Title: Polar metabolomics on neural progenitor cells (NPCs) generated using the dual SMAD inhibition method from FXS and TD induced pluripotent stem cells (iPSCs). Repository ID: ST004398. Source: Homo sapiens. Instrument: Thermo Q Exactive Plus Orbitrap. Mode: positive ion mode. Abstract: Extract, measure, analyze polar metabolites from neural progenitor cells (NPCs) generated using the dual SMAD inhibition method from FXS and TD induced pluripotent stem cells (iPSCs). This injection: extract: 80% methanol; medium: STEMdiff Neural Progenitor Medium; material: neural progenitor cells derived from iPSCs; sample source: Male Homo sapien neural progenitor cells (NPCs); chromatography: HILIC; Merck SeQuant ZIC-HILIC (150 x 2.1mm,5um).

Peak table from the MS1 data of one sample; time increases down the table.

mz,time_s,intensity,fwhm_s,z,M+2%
322.910,29,4.1e4,20,-,-
201.160,29,4.1e4,13,-,-
182.118,30,3.9e4,7,-,-
329.159,30,3.6e4,16,-,-
135.044,33,3.2e4,19,-,-
190.126,35,4.2e4,9,-,-
708.511,35,3.9e4,17,-,-
163.087,36,5.7e4,58,-,-
169.122,36,4.1e4,12,-,-
124.053,36,3.9e4,12,-,-
79.042,36,3.6e4,6,-,-
424.363,36,3.6e4,17,-,-
244.098,38,4.5e4,61,-,-
252.159,38,4.2e4,13,-,-
154.123,38,3.5e4,9,-,-
213.123,39,3.7e4,20,-,-
135.081,41,5.1e4,23,-,-
130.164,41,5.1e4,39,-,-
124.112,41,4.0e4,7,-,-
105.074,41,3.3e4,12,-,-
352.182,42,5.7e4,7,-,-
178.109,42,5.6e4,82,-,-
428.275,42,5.0e4,19,-,-
162.066,42,4.6e4,36,-,-
99.067,42,4.5e4,20,-,-
168.102,42,4.4e4,12,-,-
214.099,42,4.2e4,13,-,-
123.081,42,4.2e4,20,-,-
133.097,43,4.2e4,65,-,-
131.156,43,4.0e4,20,-,-
163.098,45,2.3e5,82,-,-
138.103,45,1.3e5,81,-,-
135.092,45,9.3e4,35,-,-
170.137,45,6.9e4,48,-,-
171.157,45,6.7e4,23,-,-
337.146,45,6.5e4,22,-,-
131.064,45,6.4e4,58,-,-
130.123,45,5.9e4,14,-,-
112.112,45,5.5e4,40,-,-
201.147,45,5.3e4,23,-,-
137.065,45,5.1e4,29,-,-
182.093,45,4.8e4,42,-,-
96.081,45,4.6e4,29,-,-
186.149,45,4.5e4,26,-,-
211.133,45,4.2e4,14,-,-
94.930,45,4.0e4,13,-,-
177.077,46,7.0e4,97,-,-
176.093,46,5.9e4,103,-,-
139.018,46,5.3e4,64,-,-
97.065,48,4.4e4,16,-,-
173.129,49,4.4e4,13,-,-
187.097,51,5.0e4,79,-,-
523.600,51,4.4e4,17,-,-
277.095,51,4.3e4,35,-,-
140.107,51,4.0e4,16,-,-
425.215,51,3.9e4,13,-,-
227.201,51,3.9e4,12,-,-
284.961,51,3.6e4,17,-,-
169.134,52,5.1e5,100,-,-
136.087,52,3.1e5,108,-,-
149.074,52,2.8e5,19,-,-
197.165,52,2.7e5,52,-,-
149.082,52,2.1e5,100,-,-
148.087,52,1.9e5,49,-,-
166.098,52,1.1e5,105,-,-
187.144,52,9.8e4,100,-,-
126.103,52,9.7e4,88,-,-
87.100,52,8.9e4,22,-,-
243.120,52,8.8e4,38,-,-
130.164,52,6.6e4,32,-,-
177.106,52,6.5e4,95,-,-
130.154,52,6.2e4,58,-,-
130.155,52,5.4e4,16,-,-
178.098,52,5.4e4,90,-,-
219.195,52,5.0e4,16,-,-
71.061,52,4.8e4,7,-,-
239.106,52,4.7e4,7,-,-
83.050,52,4.6e4,9,-,-
205.108,52,4.6e4,38,-,-
182.118,52,4.5e4,12,-,-
173.082,52,4.4e4,16,-,-
204.088,52,4.2e4,32,-,-
149.107,54,6.1e4,22,-,-
244.933,54,4.6e4,54,-,-
162.091,54,4.4e4,32,-,-
166.123,54,4.3e4,12,-,-
174.149,54,4.1e4,35,-,-
322.910,55,4.7e4,45,-,-
251.090,56,5.2e4,30,-,-
206.118,59,5.6e4,49,-,-
124.112,59,4.6e4,17,-,-
186.008,59,4.6e4,9,-,-
167.107,61,6.0e4,104,-,-
424.363,61,4.2e4,13,-,-
389.345,61,3.9e4,17,-,-
210.149,61,3.7e4,13,-,-
142.061,62,5.2e4,90,-,-
201.160,62,3.8e4,23,-,-
154.098,64,1.7e5,111,-,-
179.093,64,1.2e5,104,-,-
96.056,64,7.4e4,98,-,-
126.128,64,7.1e4,65,-,-
165.113,64,6.7e4,10,-,-
108.064,64,5.4e4,10,-,-
189.113,64,5.4e4,48,-,-
125.090,64,5.1e4,13,-,-
138.091,64,5.0e4,39,-,-
236.164,64,4.5e4,54,-,-
103.132,64,3.9e4,6,-,-
174.112,64,3.8e4,12,-,-
152.082,65,2.0e5,113,-,-
123.081,65,5.3e4,38,-,-
440.358,65,4.3e4,19,-,-
203.107,65,4.2e4,22,-,-
148.097,67,5.4e4,77,-,-
400.888,67,4.5e4,10,-,-
99.067,67,4.4e4,32,-,-
428.276,67,4.2e4,9,-,-
171.157,68,5.2e4,6,-,-
166.123,68,4.2e4,7,-,-
490.426,68,4.0e4,12,-,-
272.222,68,3.2e4,6,-,-
105.074,69,4.2e4,27,-,-
212.106,69,3.6e4,9,-,-
273.189,71,4.1e4,13,-,-
115.070,71,4.0e4,12,-,-
106.087,71,3.5e4,29,-,-
230.175,71,3.3e4,20,-,-
193.109,74,7.1e4,79,-,-
337.146,74,5.6e4,17,-,-
140.107,74,4.8e4,40,-,-
181.108,74,4.6e4,32,-,-
284.961,74,4.2e4,33,-,-
141.077,75,5.1e4,38,-,-
171.157,75,4.8e4,6,-,-
184.133,75,3.5e4,17,-,-
277.180,77,4.7e4,25,-,-
188.129,77,4.5e4,29,-,-
228.123,77,4.4e4,20,-,-
182.118,77,4.2e4,22,-,-
171.143,77,4.2e4,12,-,-
211.133,77,4.1e4,36,-,-
170.081,77,3.5e4,14,-,-
119.061,77,3.2e4,13,-,-
186.008,78,4.1e4,36,-,-
208.100,78,4.0e4,22,-,-
394.352,78,4.0e4,10,-,-
185.154,80,4.8e4,25,-,-
277.128,80,4.7e4,87,-,-
165.091,80,4.5e4,26,-,-
286.958,80,3.5e4,19,-,-
262.144,81,4.3e4,35,-,-
206.025,81,3.6e4,12,-,-
272.222,81,3.4e4,13,-,-
353.207,82,4.1e4,55,-,-
373.322,82,4.1e4,10,-,-
242.130,82,3.3e4,13,-,-
204.138,85,5.2e4,42,-,-
425.214,85,4.3e4,39,-,-
84.064,87,3.5e4,7,-,-
278.202,88,4.4e4,51,-,-
175.098,90,1.9e5,100,-,-
174.091,90,9.6e4,23,-,-
206.154,90,6.9e4,52,-,-
183.186,90,6.0e4,16,-,-
148.090,90,5.8e4,33,-,-
87.100,90,5.1e4,23,-,-
523.601,90,4.9e4,43,-,-
137.065,90,4.7e4,22,-,-
120.102,90,4.5e4,17,-,-
140.071,90,4.3e4,25,-,-
186.113,90,4.2e4,46,-,-
124.112,90,3.5e4,25,-,-
123.051,90,3.1e4,9,-,-
177.113,91,7.8e4,77,-,-
122.097,91,4.9e4,12,-,-
142.098,91,4.1e4,27,-,-
168.102,91,4.0e4,23,-,-
352.182,91,3.8e4,10,-,-
141.051,93,3.2e4,20,-,-
197.129,94,5.4e4,23,-,-
204.088,94,4.3e4,14,-,-
186.185,94,3.6e4,30,-,-
162.103,95,7.7e4,30,-,-
78.956,95,5.9e4,59,-,-
106.053,95,5.4e4,88,-,-
76.076,95,5.0e4,20,-,-
163.087,95,4.9e4,23,-,-
116.062,95,4.5e4,55,-,-
130.123,95,4.5e4,35,-,-
168.138,95,4.5e4,25,-,-
186.149,95,3.3e4,16,-,-
182.190,97,3.5e5,52,1,-
145.097,97,1.4e5,105,-,-
161.107,97,7.0e4,20,-,-
111.067,97,6.1e4,16,-,-
170.137,97,5.8e4,12,-,-
71.061,97,5.6e4,12,-,-
147.092,97,5.5e4,22,-,-
168.123,97,5.2e4,20,-,-
